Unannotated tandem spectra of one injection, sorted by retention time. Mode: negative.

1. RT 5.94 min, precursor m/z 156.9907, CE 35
Strong	59.014

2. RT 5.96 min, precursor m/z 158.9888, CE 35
Strong	59.014
Weak	60.017 61.018 75.078 88.040 114.134 116.109

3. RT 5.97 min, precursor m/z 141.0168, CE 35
Strong	59.014

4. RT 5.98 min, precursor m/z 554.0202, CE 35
Strong	184.001 406.966
Weak	124.120 146.046 160.170 339.880 369.002 406.995 407.970 471.773

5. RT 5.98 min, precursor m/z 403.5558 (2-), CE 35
Strong	78.959 134.047 158.925 211.001
Weak	96.969 173.555 272.956 315.022 339.079 381.089

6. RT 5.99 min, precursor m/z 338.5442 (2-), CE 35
Strong	78.959 89.024 96.969 111.020 142.050 158.925 274.093 282.038 354.059 402.994

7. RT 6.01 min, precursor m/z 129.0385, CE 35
Strong	70.893 89.016 99.913 110.979

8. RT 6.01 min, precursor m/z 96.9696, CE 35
Strong	60.993 78.959 79.957
Weak	69.024

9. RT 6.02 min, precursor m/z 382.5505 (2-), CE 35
Strong	78.959 96.969 134.047 146.045 149.998 184.001 211.001 339.078 617.214
Weak	346.056

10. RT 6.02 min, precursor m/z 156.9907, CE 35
Strong	59.014

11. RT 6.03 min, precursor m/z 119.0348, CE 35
Strong	59.014

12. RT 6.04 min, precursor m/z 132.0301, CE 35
Strong	71.014 88.040 115.003 125.014

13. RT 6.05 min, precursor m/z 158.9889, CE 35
Strong	59.013
Weak	60.017 61.018 73.068 77.035 124.869

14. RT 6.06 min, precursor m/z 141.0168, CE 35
Strong	59.014

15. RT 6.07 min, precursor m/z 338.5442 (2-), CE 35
Strong	59.013 78.959 89.024 96.969 111.019 140.436 146.045 158.925 173.542 402.994

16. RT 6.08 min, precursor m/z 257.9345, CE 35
Strong	78.958 104.068 149.978 149.998 150.008 150.018 184.001
Weak	53.956 63.926 64.950

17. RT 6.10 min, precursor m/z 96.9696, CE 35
Strong	60.993 78.959 79.957

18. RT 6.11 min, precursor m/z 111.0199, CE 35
Strong	56.671 57.850 60.387 67.745 71.432 75.541 78.959 84.161 84.827 111.019

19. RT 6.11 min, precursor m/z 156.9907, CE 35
Strong	59.014

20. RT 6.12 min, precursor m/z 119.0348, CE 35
Strong	59.014

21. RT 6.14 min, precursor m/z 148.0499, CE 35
Strong	54.018 66.049 68.065 102.056 103.059 130.040

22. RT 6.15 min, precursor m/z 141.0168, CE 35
Strong	59.014

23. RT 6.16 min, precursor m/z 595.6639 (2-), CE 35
Strong	78.959 111.020 158.925 272.957 323.028 384.984 402.994 442.194 595.663 603.262

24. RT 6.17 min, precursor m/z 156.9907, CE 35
Strong	59.014

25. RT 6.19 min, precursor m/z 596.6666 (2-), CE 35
Strong	78.959 96.969 111.020 158.925 272.957 384.983 402.994 442.194 596.665 604.266

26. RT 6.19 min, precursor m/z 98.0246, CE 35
Strong	51.738 59.379 66.129 68.455 68.627 69.156 78.958 98.024

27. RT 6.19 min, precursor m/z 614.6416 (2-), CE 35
Strong	78.959 96.969 111.019 158.925 323.027 384.984 402.994 440.949 614.639 826.287

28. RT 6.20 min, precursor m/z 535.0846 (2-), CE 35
Strong	78.959 128.035 134.046 143.046 158.925 272.957 408.011 535.084
Weak	96.969 339.078

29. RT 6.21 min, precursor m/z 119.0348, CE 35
Strong	59.014

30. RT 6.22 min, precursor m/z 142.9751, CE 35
Strong	59.014
Weak	63.969 67.070 69.091 78.959 80.916 101.910

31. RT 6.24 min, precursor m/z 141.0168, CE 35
Strong	59.014

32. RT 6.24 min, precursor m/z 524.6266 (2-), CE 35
Strong	78.959 96.969 111.019 128.035 158.925 189.088 272.957 384.984 402.994 524.626

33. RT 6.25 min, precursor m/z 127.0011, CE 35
Strong	59.014
Weak	57.943 63.054 78.057

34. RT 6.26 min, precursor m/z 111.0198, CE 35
Strong	58.040 62.994 80.995 111.019

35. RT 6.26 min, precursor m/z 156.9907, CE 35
Strong	59.014

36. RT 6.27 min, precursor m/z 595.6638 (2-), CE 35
Strong	78.959 96.969 111.019 158.925 272.957 305.017 384.984 402.995 442.193 595.663

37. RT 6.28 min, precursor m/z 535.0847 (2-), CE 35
Strong	78.959 272.956 371.050 408.011 535.084
Weak	96.969 128.034 134.046 143.046 991.207

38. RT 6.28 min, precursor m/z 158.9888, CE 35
Strong	59.014
Weak	57.934 60.017 61.018 70.023 80.021 88.958 90.048

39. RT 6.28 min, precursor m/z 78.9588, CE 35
Strong	51.290 51.861 54.986 60.017 72.990 77.173 78.959

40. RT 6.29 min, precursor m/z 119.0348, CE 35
Strong	59.014

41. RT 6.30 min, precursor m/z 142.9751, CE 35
Strong	59.014
Weak	60.017 78.959 80.916 96.969

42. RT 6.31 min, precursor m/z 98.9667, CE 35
Strong	55.061 59.013 60.993 80.963

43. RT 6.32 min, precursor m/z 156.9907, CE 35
Strong	59.014

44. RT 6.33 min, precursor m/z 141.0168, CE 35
Strong	59.014

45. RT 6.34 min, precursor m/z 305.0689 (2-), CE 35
Strong	74.024 96.969 99.056 128.035 143.046 175.018 179.046 210.088 254.078 272.088

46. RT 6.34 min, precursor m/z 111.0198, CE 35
Strong	75.566 111.019

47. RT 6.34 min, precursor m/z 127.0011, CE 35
Strong	59.014
Weak	54.996 57.004 107.067

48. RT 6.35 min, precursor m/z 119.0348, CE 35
Strong	59.014

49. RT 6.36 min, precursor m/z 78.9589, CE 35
Strong	78.959
Weak	53.280 62.964 66.411 75.513

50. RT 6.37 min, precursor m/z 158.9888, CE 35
Strong	59.014
Weak	57.908 60.017 61.018 95.893

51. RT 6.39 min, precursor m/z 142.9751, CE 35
Strong	59.014
Weak	52.954 60.017 78.958 80.072 80.916 82.905 91.059 96.969

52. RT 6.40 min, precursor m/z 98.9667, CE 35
Strong	59.014 60.993 74.882 78.959 80.963

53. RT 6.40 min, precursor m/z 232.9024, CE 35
Strong	59.013 78.959 96.969
Weak	61.053 62.094 66.002 116.962 140.824

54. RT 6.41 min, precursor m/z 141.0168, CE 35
Strong	59.014

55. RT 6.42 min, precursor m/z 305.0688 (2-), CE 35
Strong	74.024 75.693 90.917 99.056 128.035 143.046 173.541 254.078 272.089 536.451

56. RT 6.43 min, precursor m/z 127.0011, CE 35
Strong	59.013
Weak	56.908 58.895 80.994

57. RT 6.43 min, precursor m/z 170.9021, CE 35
Strong	78.959 96.969
Weak	66.934 102.900 129.942

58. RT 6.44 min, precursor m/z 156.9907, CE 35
Strong	59.014
Weak	78.959

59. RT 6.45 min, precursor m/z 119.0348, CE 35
Strong	59.014

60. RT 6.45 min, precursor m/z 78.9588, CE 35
Strong	62.964 78.959
Weak	50.850 52.403 62.680 64.588 75.489

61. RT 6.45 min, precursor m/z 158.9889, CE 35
Strong	59.014
Weak	60.017 61.018 62.884 64.086 66.030 71.978

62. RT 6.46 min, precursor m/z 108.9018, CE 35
Strong	57.940 64.258 67.085 86.237

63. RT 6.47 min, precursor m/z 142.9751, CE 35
Strong	59.014
Weak	60.017 66.091 78.958 80.916 96.969 104.070 106.069 110.067

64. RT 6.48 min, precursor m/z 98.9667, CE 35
Strong	55.130 59.013 60.993 75.776 76.817 80.963

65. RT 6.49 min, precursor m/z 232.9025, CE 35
Strong	59.013 78.959 96.969
Weak	53.990 85.079 87.867

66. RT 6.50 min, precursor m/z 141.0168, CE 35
Strong	59.014

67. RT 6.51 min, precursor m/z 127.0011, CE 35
Strong	59.014
Weak	52.975 78.455 80.136 82.275 83.478 96.024 99.157 105.526 107.464

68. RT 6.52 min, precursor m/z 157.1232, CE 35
Strong	59.013

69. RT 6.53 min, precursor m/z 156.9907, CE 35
Strong	59.013

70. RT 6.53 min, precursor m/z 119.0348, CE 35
Strong	59.014

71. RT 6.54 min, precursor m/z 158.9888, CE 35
Strong	59.014
Weak	51.896 60.017 60.993 61.018 76.026 92.890 121.093 155.937 156.818

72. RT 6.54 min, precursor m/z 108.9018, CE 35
Strong	50.253 55.140 61.433 71.780 74.779 75.789 84.050 102.121 105.490

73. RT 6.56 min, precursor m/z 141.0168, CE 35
Strong	59.014
Weak	78.918

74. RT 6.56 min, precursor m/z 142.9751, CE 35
Strong	59.013
Weak	60.017 61.018 78.959 80.916 84.069 97.933 130.935

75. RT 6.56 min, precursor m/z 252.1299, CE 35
Strong	50.939 59.013 78.958 79.921 96.969 214.940

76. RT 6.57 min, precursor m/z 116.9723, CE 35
Strong	59.013 69.907 73.029 99.925

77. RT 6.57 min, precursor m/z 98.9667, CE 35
Strong	51.462 53.626 54.594 58.453 59.013 59.272 60.993 78.297 86.182 89.446

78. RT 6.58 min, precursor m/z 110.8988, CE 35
Strong	51.562 52.883 68.276 72.244 72.609 86.276 93.639

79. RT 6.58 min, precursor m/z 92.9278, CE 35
Strong	54.964 57.920 59.013 64.006 65.014 65.998 75.944 89.911

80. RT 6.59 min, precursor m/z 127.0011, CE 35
Strong	59.014
Weak	74.374 82.925 85.307 109.762 111.277 111.467

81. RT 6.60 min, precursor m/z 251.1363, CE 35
Strong	52.702 64.184 73.107 89.573 121.583 147.608 173.556 189.135

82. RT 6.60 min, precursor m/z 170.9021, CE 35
Strong	78.959 96.969
Weak	58.037 82.976

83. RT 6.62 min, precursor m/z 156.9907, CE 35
Strong	59.014

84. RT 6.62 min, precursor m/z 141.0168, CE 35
Strong	59.014
Weak	78.918

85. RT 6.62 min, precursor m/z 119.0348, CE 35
Strong	59.014

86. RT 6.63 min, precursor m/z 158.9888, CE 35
Strong	59.014
Weak	53.958 55.041 60.017 61.018 122.021

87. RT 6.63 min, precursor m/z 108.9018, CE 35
Strong	51.473 54.575 55.117 55.131 57.154 74.473 91.090

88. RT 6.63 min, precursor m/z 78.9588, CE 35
Strong	53.314 63.229 68.263 69.271 71.487 76.088 78.959

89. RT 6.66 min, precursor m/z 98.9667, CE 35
Strong	58.297 59.013 60.993 70.408 84.273 86.476

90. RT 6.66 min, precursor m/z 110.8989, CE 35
Strong	53.558 55.204 60.532 65.475 75.598 81.734 84.026 87.223 89.458

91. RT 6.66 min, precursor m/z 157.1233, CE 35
Strong	59.014

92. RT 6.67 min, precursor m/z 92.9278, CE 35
Strong	53.001 53.074 59.013 64.998 65.014 72.043

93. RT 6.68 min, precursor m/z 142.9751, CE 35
Strong	59.014
Weak	60.017 61.018 80.916 99.006 109.050 120.916

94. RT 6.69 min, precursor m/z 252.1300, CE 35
Strong	58.017 59.013 60.021 78.959 80.057 96.969 97.023 103.020 188.039 221.139

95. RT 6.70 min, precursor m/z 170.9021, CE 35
Strong	78.959 96.969 98.463 105.762
Weak	52.174 62.799 63.109 99.629

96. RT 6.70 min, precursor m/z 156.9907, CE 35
Strong	59.014

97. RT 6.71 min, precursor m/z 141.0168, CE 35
Strong	59.014

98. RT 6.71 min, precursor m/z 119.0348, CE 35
Strong	59.014

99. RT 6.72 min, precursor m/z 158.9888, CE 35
Strong	59.014
Weak	60.017 61.018 98.025 118.870 130.096

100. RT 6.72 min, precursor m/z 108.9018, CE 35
Strong	51.180 51.207 55.575 66.128 69.274 71.348

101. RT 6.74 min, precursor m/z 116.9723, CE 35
Strong	59.013 73.029 78.950 80.080 99.925 110.911

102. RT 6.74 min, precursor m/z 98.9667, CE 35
Strong	50.416 56.427 59.013 60.993 68.064 69.405 71.757 77.813 78.623 80.161

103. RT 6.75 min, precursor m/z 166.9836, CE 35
Strong	69.989 108.088 138.952 148.972

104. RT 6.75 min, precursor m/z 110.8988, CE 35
Strong	52.791 53.555 57.661 59.525 68.106 75.828 92.357 107.946

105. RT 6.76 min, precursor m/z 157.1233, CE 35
Strong	59.014

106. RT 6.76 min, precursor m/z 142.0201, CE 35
Strong	59.014 60.017
Weak	54.314 60.472 60.833 69.751 121.604

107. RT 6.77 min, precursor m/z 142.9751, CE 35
Strong	59.014
Weak	57.039 60.017 61.018 65.083 70.964 80.916 100.041 124.013 127.019

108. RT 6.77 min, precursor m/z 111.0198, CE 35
Strong	77.609 78.686 84.670 103.061 111.019

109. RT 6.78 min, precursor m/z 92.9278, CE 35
Strong	59.013 65.014 77.087 81.922

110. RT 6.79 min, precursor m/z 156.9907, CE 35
Strong	59.014

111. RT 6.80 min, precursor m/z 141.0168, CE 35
Strong	59.014

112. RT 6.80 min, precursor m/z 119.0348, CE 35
Strong	59.014

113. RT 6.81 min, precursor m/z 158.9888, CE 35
Strong	59.014
Weak	60.017 60.993 61.018

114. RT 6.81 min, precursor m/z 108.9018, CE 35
Strong	59.300 61.025 72.775 80.073 81.158

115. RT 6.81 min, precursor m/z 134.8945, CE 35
Strong	59.013 62.050 99.925 100.111 107.036 134.894

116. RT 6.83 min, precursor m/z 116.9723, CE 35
Strong	59.013 73.029 75.008 99.925

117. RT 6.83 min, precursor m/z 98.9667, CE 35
Strong	59.013 60.993 72.010

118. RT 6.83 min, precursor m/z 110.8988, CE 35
Strong	73.081 77.903 100.032

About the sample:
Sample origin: Vibrio cholerae
Acquired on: Thermo Fusion Orbitrap
Sample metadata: material: bacterial cells; method: hilic neg; strain: N16961 background; factor: mutanat; sample source: Bacterial origin
Title: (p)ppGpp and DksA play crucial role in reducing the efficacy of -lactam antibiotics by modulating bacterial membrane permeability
